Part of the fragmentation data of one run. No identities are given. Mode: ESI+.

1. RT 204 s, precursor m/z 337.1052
[84.0796, 16]
[109.0661, 11]
[111.1206, 11]
[134.0735, 9]
[140.0878, 14]
[161.9725, 14]
[206.0208, 17]
[207.0293, 8]
[209.0789, 9]
[221.9800, 8]
[222.1249, 5]
[224.9376, 10]
[228.9305, 7]
[234.9881, 8]
[239.0905, 12]
[243.1126, 7]
[244.0015, 17]
[244.0589, 6]
[247.0573, 11]
[248.9414, 10]
[252.9752, 9]
[262.0151, 4]
[272.1737, 8]
[276.9780, 13]
[281.1125, 6]
[284.0856, 11]
[287.1519, 5]
[294.0500, 9]
[295.1693, 10]
[295.1956, 8]
[307.0037, 14]
[317.0470, 4]
[322.1274, 5]
[326.1664, 12]
[328.0414, 11]
[337.1065, 100]

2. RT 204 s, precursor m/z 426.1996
[110.0724, 63]
[130.0526, 9]
[147.9991, 11]
[156.0790, 9]
[168.0830, 10]
[174.1071, 9]
[177.0062, 7]
[178.8919, 11]
[186.0831, 14]
[188.0371, 12]
[190.0609, 7]
[190.9538, 13]
[209.0775, 10]
[222.0012, 10]
[235.0848, 17]
[251.1291, 6]
[254.9759, 11]
[262.0043, 8]
[264.1337, 12]
[269.1640, 11]
[295.1091, 33]
[308.1042, 7]
[313.1042, 8]
[323.9595, 9]
[324.1138, 9]
[336.1869, 13]
[337.2067, 9]
[364.1635, 9]
[368.9072, 7]
[379.0152, 10]
[383.4639, 16]
[384.0633, 8]
[395.1442, 7]
[408.1812, 15]
[423.1785, 11]
[426.1978, 100]

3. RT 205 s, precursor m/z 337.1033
[115.0766, 11]
[119.0870, 18]
[120.0800, 12]
[127.0845, 19]
[139.0071, 24]
[149.0146, 15]
[163.0849, 15]
[166.9229, 10]
[174.9770, 12]
[176.1198, 13]
[179.0683, 15]
[181.9552, 12]
[191.0241, 11]
[193.0406, 16]
[194.0194, 16]
[197.0272, 13]
[203.0179, 13]
[208.9840, 13]
[211.8891, 14]
[220.0327, 13]
[225.0401, 10]
[234.1110, 17]
[234.9854, 13]
[239.0835, 13]
[241.1229, 11]
[255.0946, 14]
[256.0935, 10]
[265.9911, 14]
[269.9567, 14]
[278.0329, 15]
[285.0697, 11]
[310.0899, 14]
[319.1944, 15]
[328.0736, 37]
[335.1576, 9]
[337.1023, 100]

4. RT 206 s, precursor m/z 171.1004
[80.9736, 6]
[84.9601, 9]
[87.0213, 7]
[88.9549, 6]
[92.0596, 6]
[97.0317, 5]
[97.0668, 8]
[98.9863, 6]
[102.9726, 6]
[105.0323, 6]
[109.1010, 9]
[110.0676, 6]
[113.0810, 12]
[119.0012, 5]
[125.0978, 7]
[128.9503, 10]
[130.0075, 12]
[139.8968, 5]
[140.9551, 8]
[144.9826, 9]
[147.9452, 7]
[148.0209, 8]
[150.0116, 9]
[153.0500, 3]
[155.9783, 5]
[156.9381, 5]
[165.0078, 21]
[171.0999, 100]

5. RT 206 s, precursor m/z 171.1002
[80.9503, 3]
[84.9609, 7]
[95.0876, 3]
[97.0645, 10]
[100.9910, 5]
[102.9714, 4]
[104.0123, 4]
[105.9648, 2]
[109.1036, 2]
[110.0687, 3]
[111.0820, 3]
[112.0288, 4]
[113.9698, 3]
[116.9734, 4]
[119.0186, 5]
[125.0972, 4]
[128.9878, 8]
[130.0074, 3]
[131.9386, 2]
[132.0063, 2]
[135.0120, 2]
[136.9335, 3]
[141.0934, 3]
[142.0059, 3]
[146.9964, 2]
[148.0192, 6]
[149.0465, 4]
[149.9671, 2]
[150.0174, 7]
[151.0412, 3]
[152.1421, 3]
[154.1016, 4]
[154.9434, 3]
[160.0637, 4]
[165.0095, 6]
[171.1009, 100]

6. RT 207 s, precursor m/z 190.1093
[75.0463, 9]
[80.9463, 7]
[97.0685, 16]
[99.0533, 6]
[99.9574, 6]
[103.9563, 6]
[114.9524, 9]
[115.0773, 8]
[118.0908, 7]
[119.0030, 7]
[121.9689, 5]
[125.0214, 6]
[130.0435, 6]
[132.0272, 9]
[144.1032, 100]
[145.0814, 9]
[145.1074, 12]
[147.0669, 8]
[149.9528, 17]
[150.0186, 6]
[151.9984, 7]
[156.0421, 8]
[157.0110, 7]
[157.0882, 18]
[162.9576, 6]
[166.9066, 7]
[167.0321, 7]
[167.9675, 14]
[168.0060, 7]
[168.0266, 8]
[171.1120, 9]
[172.0973, 6]
[173.0831, 6]
[175.0804, 25]
[188.0619, 6]
[190.1133, 16]

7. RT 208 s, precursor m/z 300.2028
[89.0614, 9]
[97.0642, 9]
[108.0677, 11]
[117.0690, 7]
[130.1576, 8]
[133.0865, 12]
[154.9417, 13]
[156.0502, 10]
[171.0356, 6]
[177.1116, 10]
[185.1619, 10]
[187.9973, 6]
[189.0222, 15]
[189.0730, 8]
[195.1205, 9]
[196.9512, 7]
[203.0569, 6]
[204.9300, 7]
[209.0451, 6]
[209.0805, 7]
[210.9465, 7]
[221.1413, 10]
[226.0736, 9]
[232.0886, 11]
[237.9771, 9]
[241.2460, 6]
[241.9754, 9]
[242.2280, 11]
[246.9912, 11]
[247.0816, 6]
[257.2462, 11]
[273.9962, 8]
[276.2589, 6]
[278.0698, 8]
[283.1755, 100]
[298.1106, 6]

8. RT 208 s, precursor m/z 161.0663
[88.9560, 11]
[97.9705, 12]
[98.9711, 11]
[101.0168, 12]
[113.9643, 8]
[115.0729, 11]
[117.0385, 14]
[117.0609, 15]
[125.0550, 9]
[126.0445, 11]
[128.0976, 19]
[133.0515, 14]
[144.1125, 13]
[145.0175, 7]
[161.0662, 100]

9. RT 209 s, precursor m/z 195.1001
[82.9321, 5]
[91.0591, 5]
[116.0100, 6]
[123.0432, 8]
[124.0831, 3]
[130.9629, 5]
[135.0460, 9]
[137.0362, 3]
[139.0364, 4]
[141.0511, 3]
[150.9715, 7]
[152.9576, 7]
[153.1302, 5]
[154.0109, 5]
[156.0535, 5]
[157.0118, 5]
[158.0181, 5]
[160.0604, 4]
[164.9854, 6]
[168.9995, 3]
[171.9748, 4]
[176.9962, 5]
[177.1679, 5]
[178.0841, 6]
[179.1103, 5]
[184.0495, 5]
[185.9794, 6]
[189.9752, 7]
[195.1007, 100]

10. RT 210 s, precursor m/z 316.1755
[84.9632, 4]
[85.0295, 36]
[86.0310, 4]
[118.9220, 4]
[127.0770, 7]
[133.0472, 4]
[133.0680, 4]
[136.9309, 14]
[137.0629, 21]
[139.0062, 5]
[146.9954, 4]
[149.0589, 19]
[156.9580, 4]
[165.0080, 4]
[171.1012, 58]
[173.1277, 11]
[189.9893, 5]
[195.9866, 5]
[201.1211, 12]
[208.0795, 4]
[215.1426, 4]
[221.0336, 4]
[221.0609, 5]
[224.9329, 5]
[227.0542, 6]
[233.0656, 6]
[243.0544, 8]
[244.9707, 6]
[247.1061, 5]
[255.0694, 5]
[257.1066, 17]
[268.0457, 4]
[274.9608, 5]
[299.8013, 5]
[307.0746, 5]
[316.1755, 100]

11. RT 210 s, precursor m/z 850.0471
[166.0235, 5]
[167.9976, 5]
[177.0529, 5]
[181.0192, 5]
[212.9192, 7]
[229.9150, 5]
[236.9601, 7]
[238.9640, 5]
[246.9209, 6]
[258.9146, 5]
[259.9205, 5]
[292.9231, 5]
[315.9419, 8]
[317.8683, 6]
[319.9372, 13]
[320.9149, 5]
[330.9523, 5]
[357.9604, 6]
[432.9512, 5]
[449.0092, 7]
[451.9494, 5]
[482.0161, 5]
[548.9573, 6]
[571.5927, 7]
[626.4213, 5]
[665.4741, 8]
[665.8940, 6]
[675.9720, 16]
[676.9214, 6]
[681.9570, 6]
[725.8711, 6]
[807.9996, 100]
[808.9347, 6]
[809.0000, 26]
[810.0374, 10]
[850.0480, 11]

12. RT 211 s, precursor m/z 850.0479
[153.0050, 7]
[167.9403, 7]
[183.9533, 7]
[212.9211, 10]
[232.9182, 12]
[245.9343, 20]
[246.9224, 11]
[317.1674, 7]
[320.0739, 7]
[322.8969, 10]
[325.9243, 7]
[335.0847, 9]
[358.8446, 8]
[368.9927, 7]
[381.2223, 7]
[403.3551, 8]
[408.9830, 9]
[431.9445, 14]
[441.9877, 10]
[472.8859, 7]
[473.3037, 9]
[563.9607, 15]
[573.3073, 9]
[574.3203, 10]
[591.9117, 8]
[636.0000, 7]
[675.9907, 10]
[693.8738, 8]
[748.6994, 9]
[808.0008, 100]
[809.0046, 34]
[819.4060, 7]
[819.8605, 7]
[838.7477, 7]
[846.6302, 7]
[850.0512, 14]

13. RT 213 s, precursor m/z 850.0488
[172.1571, 4]
[243.9403, 6]
[245.9402, 5]
[248.9197, 8]
[299.9295, 4]
[324.0547, 4]
[563.9685, 6]
[666.5920, 5]
[675.9694, 7]
[808.0045, 100]
[808.9923, 12]
[809.0383, 8]
[850.0473, 22]

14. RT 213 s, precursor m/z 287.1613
[86.0979, 15]
[88.0421, 4]
[112.0848, 4]
[120.0821, 100]
[121.0842, 14]
[131.0502, 5]
[132.1052, 14]
[140.0848, 7]
[157.1103, 13]
[158.0491, 5]
[162.1143, 24]
[166.0868, 56]
[167.0897, 7]
[167.1177, 5]
[176.1127, 8]
[194.1301, 5]
[194.1472, 6]
[195.1131, 29]
[198.0587, 4]
[201.1260, 9]
[212.1470, 5]
[237.1385, 13]
[248.1770, 5]
[254.1616, 61]
[255.1667, 14]

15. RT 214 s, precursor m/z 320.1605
[159.0892, 5]
[162.0613, 4]
[171.0996, 100]
[172.1019, 11]
[188.0729, 11]
[318.1894, 11]
[318.2353, 6]

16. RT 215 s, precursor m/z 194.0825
[76.0410, 50]
[84.0814, 8]
[84.9586, 16]
[91.0556, 100]
[92.0541, 8]
[100.9894, 7]
[107.9592, 8]
[110.9751, 8]
[119.0169, 15]
[123.0475, 11]
[135.0425, 25]
[140.0302, 11]
[143.0084, 7]
[149.0473, 12]
[149.0764, 10]
[151.9569, 8]
[169.9698, 11]
[170.9725, 8]
[171.9588, 6]
[173.0618, 7]
[180.0264, 12]

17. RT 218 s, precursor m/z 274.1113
[83.0456, 14]
[85.9649, 13]
[115.0074, 15]
[116.9627, 14]
[119.0508, 18]
[124.0824, 12]
[128.0797, 19]
[132.0763, 13]
[135.0835, 23]
[137.0600, 12]
[137.1315, 13]
[147.0983, 12]
[151.0744, 38]
[152.0933, 17]
[154.9342, 13]
[156.0323, 14]
[157.9895, 15]
[161.0613, 15]
[165.0819, 20]
[179.0700, 35]
[180.0739, 16]
[181.9101, 15]
[182.9515, 15]
[182.9963, 15]
[188.9277, 13]
[197.0803, 72]
[198.0855, 12]
[202.9491, 13]
[211.0116, 18]
[216.9561, 17]
[229.0528, 12]
[231.1171, 14]
[244.9759, 21]
[245.0612, 13]
[257.0860, 100]
[274.1095, 45]

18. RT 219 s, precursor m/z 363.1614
[78.0203, 13]
[84.9565, 11]
[86.0614, 11]
[126.0232, 8]
[130.9321, 8]
[136.9333, 10]
[144.0429, 10]
[147.0505, 14]
[152.0592, 12]
[153.0954, 12]
[155.0432, 9]
[157.0156, 10]
[159.1190, 6]
[161.9566, 13]
[186.1844, 7]
[198.8557, 7]
[216.1194, 11]
[225.0924, 7]
[229.9953, 9]
[236.9372, 8]
[260.8716, 7]
[261.9862, 10]
[266.9000, 17]
[279.1337, 9]
[282.0274, 13]
[284.0752, 8]
[287.0058, 10]
[288.9399, 8]
[294.8975, 10]
[305.1535, 10]
[318.9335, 7]
[325.0606, 7]
[341.1255, 9]
[358.2173, 10]
[361.1627, 10]
[363.1628, 100]

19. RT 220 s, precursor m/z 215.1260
[90.9031, 6]
[93.0595, 3]
[100.9903, 8]
[107.0524, 6]
[113.0633, 7]
[120.0112, 7]
[123.0793, 5]
[125.9835, 8]
[131.9318, 11]
[140.0398, 8]
[142.0286, 8]
[144.9820, 6]
[146.9947, 4]
[147.0815, 11]
[149.9416, 5]
[150.0857, 6]
[151.0370, 7]
[157.0652, 6]
[165.0072, 10]
[169.0157, 6]
[172.9132, 7]
[174.0505, 7]
[175.0010, 7]
[175.9146, 5]
[175.9770, 8]
[178.0587, 10]
[179.0477, 10]
[182.0434, 6]
[182.1528, 6]
[185.9266, 5]
[194.0037, 9]
[194.1354, 6]
[205.0457, 6]
[209.1030, 9]
[209.9588, 8]
[215.1273, 100]

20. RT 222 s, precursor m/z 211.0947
[83.0621, 16]
[84.9599, 29]
[95.0538, 8]
[115.0754, 15]
[119.9521, 11]
[122.0586, 10]
[123.0403, 26]
[123.1167, 15]
[132.9644, 15]
[141.0374, 11]
[144.0000, 34]
[146.0489, 11]
[146.9950, 10]
[147.1198, 10]
[149.0598, 8]
[152.0515, 12]
[152.9020, 5]
[153.1382, 6]
[167.0104, 9]
[168.0076, 11]
[169.0197, 12]
[183.0139, 16]
[184.0031, 10]
[185.0758, 16]
[186.9608, 15]
[192.1071, 16]
[193.0875, 14]
[193.1451, 12]
[201.8732, 4]
[206.0220, 8]
[209.0096, 12]
[211.0927, 100]

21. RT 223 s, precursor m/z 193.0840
[84.9620, 8]
[97.0674, 9]
[105.9630, 9]
[107.0468, 7]
[110.9754, 6]
[111.0746, 7]
[115.0375, 5]
[116.0070, 8]
[118.0686, 7]
[118.9423, 4]
[131.0692, 4]
[133.0686, 7]
[135.0441, 23]
[137.0150, 9]
[139.0069, 10]
[148.0054, 10]
[151.0156, 12]
[151.9520, 8]
[157.0125, 8]
[162.0745, 10]
[169.9723, 4]
[170.9631, 5]
[171.9658, 8]
[174.0548, 5]
[193.0843, 100]

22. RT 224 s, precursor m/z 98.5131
[80.9740, 20]
[87.0061, 100]
[93.0025, 24]
[94.9888, 22]
[96.0099, 54]
[96.1085, 16]

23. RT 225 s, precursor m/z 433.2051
[104.1071, 6]
[142.9393, 6]
[144.9842, 5]
[158.9786, 5]
[163.0328, 5]
[167.0240, 6]
[176.9123, 6]
[201.1221, 5]
[203.0546, 4]
[205.0769, 7]
[212.9339, 6]
[230.8700, 6]
[241.0781, 10]
[251.0361, 6]
[277.1062, 4]
[295.1929, 8]
[299.0705, 10]
[310.9866, 6]
[321.1145, 5]
[334.0859, 5]
[338.0103, 7]
[340.0274, 5]
[344.0206, 4]
[351.0348, 4]
[367.0565, 5]
[370.2162, 5]
[378.0244, 9]
[383.0236, 5]
[383.4451, 7]
[399.1007, 7]
[400.0427, 6]
[400.7184, 4]
[402.0378, 7]
[420.0430, 5]
[422.9927, 6]
[433.2044, 100]

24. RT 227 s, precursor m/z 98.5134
[87.0050, 78]
[88.0199, 7]
[95.0126, 22]
[96.0113, 100]

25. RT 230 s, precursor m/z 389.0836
[118.0434, 6]
[129.0570, 16]
[145.0910, 9]
[157.0887, 7]
[173.0831, 25]
[174.0907, 49]
[174.1191, 8]
[175.0473, 6]
[176.9510, 6]
[186.9710, 6]
[187.1044, 9]
[188.1089, 83]
[189.1145, 24]
[190.0719, 6]
[197.9631, 9]
[205.0571, 23]
[206.0635, 6]
[212.1057, 6]
[213.0453, 6]
[222.0824, 10]
[239.0933, 7]
[245.0707, 10]
[259.1958, 6]
[309.1246, 100]
[310.1330, 25]
[311.1284, 8]
[314.9972, 9]
[315.0727, 6]
[326.9706, 8]
[331.0135, 8]
[341.0703, 9]
[347.0551, 10]
[356.0395, 9]
[369.0544, 6]
[371.2291, 6]
[389.0794, 13]

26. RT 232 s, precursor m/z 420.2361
[85.1034, 12]
[86.0969, 100]
[158.0960, 13]
[160.9397, 18]
[171.1017, 10]
[172.9898, 9]
[181.0286, 8]
[204.0837, 10]
[222.0491, 19]
[239.1076, 9]
[247.8938, 11]
[250.1057, 9]
[254.9875, 10]
[260.0818, 10]
[267.1116, 11]
[278.0866, 8]
[287.1120, 11]
[291.0124, 10]
[296.0684, 11]
[299.1711, 14]
[302.9982, 10]
[314.8955, 10]
[331.2119, 9]
[339.9196, 12]
[342.9649, 10]
[344.0416, 9]
[344.1255, 8]
[350.0085, 9]
[354.9946, 13]
[359.1870, 10]
[369.4525, 10]
[378.1041, 11]
[385.1505, 11]
[398.2078, 11]
[410.0209, 8]
[420.2330, 31]

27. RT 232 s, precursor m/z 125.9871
[84.9599, 100]
[97.0299, 10]
[97.9899, 8]
[101.0297, 8]
[102.9708, 15]
[113.0283, 10]
[115.9404, 10]
[116.9764, 7]
[120.0452, 13]

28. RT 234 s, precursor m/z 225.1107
[86.0594, 5]
[109.1012, 10]
[111.9946, 7]
[130.9779, 3]
[137.0933, 3]
[141.9595, 9]
[143.9172, 5]
[147.0500, 7]
[154.9446, 6]
[159.9682, 7]
[160.1629, 4]
[163.0039, 4]
[163.0382, 3]
[166.1003, 6]
[167.0748, 3]
[177.0049, 4]
[177.9592, 5]
[178.9657, 4]
[179.0276, 5]
[182.1201, 8]
[184.9412, 7]
[185.9929, 6]
[186.9560, 5]
[188.9942, 6]
[190.0141, 4]
[190.1208, 6]
[190.9919, 6]
[191.1229, 3]
[196.9934, 4]
[198.0207, 6]
[200.0996, 5]
[200.9727, 5]
[209.1133, 5]
[213.9774, 4]
[221.0358, 3]
[225.1121, 100]

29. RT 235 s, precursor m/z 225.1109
[113.9487, 14]
[136.9307, 17]
[139.0516, 18]
[145.9297, 16]
[147.0431, 35]
[151.0787, 14]
[153.9576, 11]
[155.0306, 16]
[159.9675, 9]
[160.9758, 19]
[161.0690, 38]
[165.0515, 13]
[167.0119, 14]
[169.1579, 13]
[171.0300, 9]
[172.9486, 13]
[178.9492, 14]
[182.9563, 12]
[183.0768, 34]
[184.0510, 10]
[186.8725, 11]
[186.9819, 14]
[187.0685, 14]
[189.0432, 15]
[190.0190, 7]
[203.0733, 15]
[205.0882, 67]
[207.0568, 32]
[208.1009, 10]
[209.8710, 9]
[215.0435, 13]
[225.1111, 100]

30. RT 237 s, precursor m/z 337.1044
[86.0978, 7]
[110.0714, 7]
[115.9556, 10]
[120.0848, 9]
[143.9553, 9]
[147.0428, 9]
[161.0144, 10]
[193.0853, 17]
[196.8616, 9]
[198.9401, 13]
[211.0626, 10]
[211.0998, 11]
[213.0415, 9]
[213.9676, 7]
[228.1142, 9]
[235.1145, 9]
[242.0406, 13]
[244.0851, 7]
[248.0387, 6]
[250.0860, 6]
[274.9973, 12]
[279.1192, 6]
[279.1621, 9]
[285.0800, 10]
[289.0893, 6]
[290.8781, 6]
[296.0947, 11]
[298.0913, 7]
[300.0074, 9]
[304.2395, 9]
[311.0172, 10]
[318.2237, 7]
[319.1280, 7]
[319.1877, 12]
[320.9872, 13]
[337.1047, 100]

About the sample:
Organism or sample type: Mus musculus
Mass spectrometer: maXis 4G
Study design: Plasma from portal vein and peripheral blood of germ-free and specific-pathogen-free mice was profiled to see how the gut microbiota shapes circulating metabolites such as bile acids. Each sample was run undiluted and at 10x dilution.
Preparation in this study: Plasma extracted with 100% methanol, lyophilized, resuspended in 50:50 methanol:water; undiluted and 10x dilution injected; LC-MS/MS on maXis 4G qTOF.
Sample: setting: germ-free; material: peripheral blood plasma; extract: methanol; dose: undiluted
Data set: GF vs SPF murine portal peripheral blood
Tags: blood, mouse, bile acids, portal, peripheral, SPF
